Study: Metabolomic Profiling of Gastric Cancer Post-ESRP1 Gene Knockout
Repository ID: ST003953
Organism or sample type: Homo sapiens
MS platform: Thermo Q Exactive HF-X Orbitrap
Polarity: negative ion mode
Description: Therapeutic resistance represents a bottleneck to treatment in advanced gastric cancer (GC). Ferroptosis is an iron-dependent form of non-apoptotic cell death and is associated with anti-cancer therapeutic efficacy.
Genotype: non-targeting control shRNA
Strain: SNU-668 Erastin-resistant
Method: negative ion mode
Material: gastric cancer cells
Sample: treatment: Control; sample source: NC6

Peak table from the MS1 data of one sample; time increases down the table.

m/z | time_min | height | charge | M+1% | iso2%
373.7460 | 7.21 | 4.1e5 | - | - | -
304.8320 | 7.21 | 3.9e5 | - | - | -
217.9006 | 7.21 | 3.5e5 | - | - | -
547.6208 | 7.21 | 3.4e5 | - | - | -
414.6681 | 7.21 | 3.2e5 | - | - | -
357.7722 | 7.21 | 3.2e5 | - | - | -
606.5150 | 7.21 | 2.9e5 | - | - | -
471.6913 | 7.21 | 2.9e5 | - | - | -
132.8668 | 7.22 | 2.4e6 | - | - | -
270.7978 | 7.22 | 2.0e6 | - | - | -
326.7591 | 7.22 | 8.7e5 | - | - | -
460.6467 | 7.22 | 7.3e5 | - | - | -
402.6883 | 7.22 | 6.1e5 | - | - | -
170.9434 | 7.22 | 5.9e5 | - | - | -
243.8989 | 7.22 | 5.8e5 | - | - | -
305.8483 | 7.22 | 5.6e5 | - | - | -
162.9121 | 7.22 | 5.4e5 | - | - | -
411.7363 | 7.22 | 5.1e5 | - | - | -
378.7997 | 7.22 | 4.9e5 | - | - | -
247.8897 | 7.22 | 4.8e5 | - | - | -
468.7056 | 7.22 | 4.7e5 | - | - | -
389.7202 | 7.22 | 4.4e5 | - | - | -
545.6238 | 7.22 | 4.3e5 | - | - | -
543.6266 | 7.22 | 3.8e5 | - | - | -
483.6713 | 7.22 | 3.5e5 | - | - | -
603.5826 | 7.22 | 2.8e5 | - | - | -
311.7936 | 7.23 | 3.2e6 | - | - | -
165.8935 | 7.23 | 2.0e6 | - | - | -
210.8417 | 7.23 | 1.6e6 | - | - | -
369.7519 | 7.23 | 1.3e6 | - | - | -
231.9431 | 7.23 | 9.2e5 | - | - | -
367.7547 | 7.23 | 9.0e5 | - | - | -
487.6658 | 7.23 | 7.8e5 | - | - | -
445.6812 | 7.23 | 7.5e5 | - | - | -
272.7948 | 7.23 | 6.7e5 | - | - | -
220.8706 | 7.23 | 6.4e5 | - | - | -
328.7561 | 7.23 | 6.1e5 | - | - | -
512.6872 | 7.23 | 5.9e5 | - | - | -
588.6169 | 7.23 | 5.1e5 | - | - | -
234.8475 | 7.23 | 5.1e5 | - | - | -
277.8743 | 7.23 | 4.5e5 | - | - | -
518.6045 | 7.23 | 4.4e5 | - | - | -
384.7176 | 7.23 | 3.8e5 | - | - | -
617.5591 | 7.23 | 3.8e5 | - | - | -
586.6198 | 7.23 | 3.7e5 | - | - | -
404.6854 | 7.23 | 3.6e5 | - | - | -
263.8637 | 7.23 | 3.6e5 | - | - | -
191.8543 | 7.23 | 3.6e5 | - | - | -
280.8263 | 7.23 | 3.6e5 | - | - | -
520.6018 | 7.23 | 3.5e5 | - | - | -
495.7246 | 7.23 | 3.5e5 | - | - | -
288.8582 | 7.23 | 3.5e5 | - | - | -
129.9903 | 7.23 | 3.1e5 | - | - | -
400.1469 | 7.23 | 3.0e5 | - | - | -
352.7618 | 7.23 | 3.0e5 | - | - | -
651.5041 | 7.23 | 3.0e5 | - | - | -
546.6324 | 7.23 | 3.0e5 | - | - | -
335.7989 | 7.23 | 2.8e5 | - | - | -
145.0497 | 7.23 | 2.7e5 | - | - | -
444.6729 | 7.23 | 2.7e5 | - | - | -
371.7490 | 7.24 | 1.1e6 | - | - | -
474.6235 | 7.24 | 6.9e5 | - | - | -
458.6497 | 7.24 | 6.5e5 | - | - | -
425.7132 | 7.24 | 5.0e5 | - | - | -
315.7875 | 7.24 | 5.0e5 | - | - | -
346.7271 | 7.24 | 4.5e5 | - | - | -
489.6626 | 7.24 | 4.5e5 | - | - | -
244.8763 | 7.24 | 3.5e5 | - | - | -
662.5491 | 7.24 | 3.4e5 | - | - | -
602.5935 | 7.24 | 3.2e5 | - | - | -
268.8008 | 7.25 | 2.9e6 | - | - | -
118.9297 | 7.25 | 2.7e6 | - | - | -
309.7965 | 7.25 | 2.3e6 | - | - | -
342.7330 | 7.25 | 1.0e6 | - | - | -
288.7689 | 7.25 | 8.1e5 | - | - | -
454.7292 | 7.25 | 7.6e5 | - | - | -
501.6427 | 7.25 | 7.3e5 | - | - | -
400.6914 | 7.25 | 7.2e5 | - | - | -
158.9779 | 7.25 | 7.1e5 | - | - | -
278.8293 | 7.25 | 6.1e5 | - | - | -
319.8254 | 7.25 | 5.9e5 | - | - | -
461.6555 | 7.25 | 5.8e5 | - | - | -
561.5978 | 7.25 | 5.2e5 | - | - | -
532.5818 | 7.25 | 4.9e5 | - | - | -
563.5949 | 7.25 | 4.9e5 | - | - | -
441.6868 | 7.25 | 4.8e5 | - | - | -
577.5720 | 7.25 | 4.6e5 | - | - | -
575.5748 | 7.25 | 4.5e5 | - | - | -
594.5347 | 7.25 | 4.2e5 | - | - | -
158.9844 | 7.25 | 3.9e5 | - | - | -
286.8611 | 7.25 | 3.6e5 | - | - | -
619.5565 | 7.25 | 3.6e5 | - | - | -
572.6425 | 7.25 | 3.3e5 | - | - | -
379.7805 | 7.25 | 3.1e5 | - | - | -
163.8963 | 7.25 | 3.2e6 | 1 | 12 | -
253.8350 | 7.25 | 1.4e6 | - | - | -
208.8447 | 7.25 | 1.2e6 | - | - | -
154.8798 | 7.25 | 1.2e6 | - | - | -
427.7102 | 7.25 | 1.0e6 | - | - | -
340.7357 | 7.25 | 7.1e5 | - | - | -
292.8064 | 7.25 | 6.6e5 | - | - | -
119.9212 | 7.25 | 6.6e5 | - | - | -
476.6206 | 7.25 | 6.6e5 | - | - | -
321.8225 | 7.25 | 6.1e5 | - | - | -
492.5948 | 7.25 | 5.7e5 | - | - | -
485.6684 | 7.25 | 5.7e5 | - | - | -
478.6175 | 7.25 | 5.4e5 | - | - | -
420.6597 | 7.25 | 5.0e5 | - | - | -
170.8540 | 7.25 | 4.6e5 | - | - | -
559.6007 | 7.25 | 4.3e5 | - | - | -
576.5635 | 7.25 | 4.1e5 | - | - | -
296.8003 | 7.25 | 4.1e5 | - | - | -
604.5910 | 7.25 | 3.8e5 | - | - | -
516.6078 | 7.25 | 3.6e5 | - | - | -
398.6942 | 7.25 | 3.4e5 | - | - | -
377.7832 | 7.25 | 2.9e5 | - | - | -
152.8827 | 7.26 | 3.2e6 | - | - | -
284.7747 | 7.26 | 3.1e6 | - | - | -
150.8857 | 7.26 | 3.1e6 | - | - | -
286.7718 | 7.26 | 2.2e6 | - | - | -
266.8037 | 7.26 | 1.8e6 | - | - | -
251.8379 | 7.26 | 1.4e6 | - | - | -
224.8187 | 7.26 | 1.1e6 | - | - | -
443.6842 | 7.26 | 9.4e5 | - | - | -
503.6397 | 7.26 | 9.1e5 | - | - | -
160.9145 | 7.26 | 8.6e5 | - | - | -
412.7446 | 7.26 | 8.1e5 | - | - | -
294.8033 | 7.26 | 7.3e5 | - | - | -
505.6367 | 7.26 | 6.5e5 | - | - | -
259.9267 | 7.26 | 6.3e5 | - | - | -
519.6135 | 7.26 | 5.9e5 | - | - | -
255.8321 | 7.26 | 5.7e5 | - | - | -
276.8323 | 7.26 | 5.7e5 | - | - | -
472.7000 | 7.26 | 5.5e5 | - | - | -
383.7286 | 7.26 | 5.5e5 | - | - | -
534.5788 | 7.26 | 5.0e5 | - | - | -
550.5530 | 7.26 | 4.9e5 | - | - | -
318.7196 | 7.26 | 4.7e5 | - | - | -
536.5762 | 7.26 | 4.5e5 | - | - | -
310.7774 | 7.26 | 4.0e5 | - | - | -
414.7417 | 7.26 | 3.9e5 | - | - | -
552.5503 | 7.26 | 3.9e5 | - | - | -
610.5087 | 7.26 | 3.8e5 | - | - | -
590.5405 | 7.26 | 3.4e5 | - | - | -
83.9741 | 7.26 | 3.1e5 | - | - | -
219.8323 | 7.26 | 3.0e5 | - | - | -
82.9847 | 7.26 | 3.0e5 | - | - | -
185.8649 | 7.26 | 2.7e5 | - | - | -
313.7908 | 7.27 | 1.7e6 | - | - | -
226.8158 | 7.27 | 1.4e6 | - | - | -
302.7457 | 7.27 | 1.3e6 | - | - | -
168.8568 | 7.27 | 1.2e6 | - | - | -
344.7301 | 7.27 | 1.0e6 | - | - | -
358.7071 | 7.27 | 8.7e5 | - | - | -
228.8129 | 7.27 | 7.9e5 | - | - | -
418.6625 | 7.27 | 7.8e5 | - | - | -
416.6652 | 7.27 | 7.2e5 | - | - | -
517.6162 | 7.27 | 6.7e5 | - | - | -
434.6362 | 7.27 | 4.8e5 | - | - | -
356.7097 | 7.27 | 4.7e5 | - | - | -
608.5118 | 7.27 | 4.6e5 | - | - | -
544.6353 | 7.27 | 4.3e5 | - | - | -
447.6783 | 7.27 | 4.0e5 | - | - | -
302.8350 | 7.27 | 3.9e5 | - | - | -
592.5373 | 7.27 | 3.8e5 | - | - | -
515.6187 | 7.27 | 3.6e5 | - | - | -
633.5331 | 7.27 | 3.4e5 | - | - | -
399.7025 | 7.27 | 3.0e5 | - | - | -
144.0656 | 7.27 | 2.8e5 | - | - | -
166.8598 | 7.28 | 1.2e6 | - | - | -
387.7229 | 7.28 | 9.6e5 | - | - | -
470.7030 | 7.28 | 8.7e5 | - | - | -
240.7926 | 7.28 | 5.4e5 | - | - | -
141.8671 | 7.28 | 4.8e5 | - | - | -
494.5918 | 7.28 | 4.3e5 | - | - | -
436.6335 | 7.28 | 4.2e5 | - | - | -
341.7439 | 7.28 | 3.9e5 | - | - | -
159.8778 | 7.28 | 3.6e5 | - | - | -
232.9077 | 7.28 | 3.6e5 | - | - | -
538.5737 | 7.28 | 3.3e5 | - | - | -
359.0745 | 7.28 | 3.0e5 | - | - | -
314.7253 | 7.28 | 2.9e5 | - | - | -
593.5460 | 7.28 | 2.8e5 | - | - | -
201.9055 | 7.28 | 2.8e5 | - | - | -
176.8885 | 7.28 | 2.7e5 | - | - | -
327.7675 | 7.29 | 2.1e6 | - | - | -
282.7776 | 7.29 | 1.9e6 | - | - | -
300.7486 | 7.29 | 1.9e6 | - | - | -
112.8948 | 7.29 | 1.5e6 | - | - | -
325.7703 | 7.29 | 1.4e6 | - | - | -
329.7646 | 7.29 | 1.2e6 | - | - | -
742.5383 | 7.29 | 1.1e6 | - | - | -
193.8789 | 7.29 | 1.1e6 | - | - | -
298.7514 | 7.29 | 1.1e6 | - | - | -
343.7412 | 7.29 | 7.4e5 | - | - | -
242.7899 | 7.29 | 6.6e5 | - | - | -
269.8091 | 7.29 | 6.5e5 | - | - | -
316.7225 | 7.29 | 5.7e5 | - | - | -
182.8338 | 7.29 | 5.5e5 | - | - | -
459.6580 | 7.29 | 5.5e5 | - | - | -
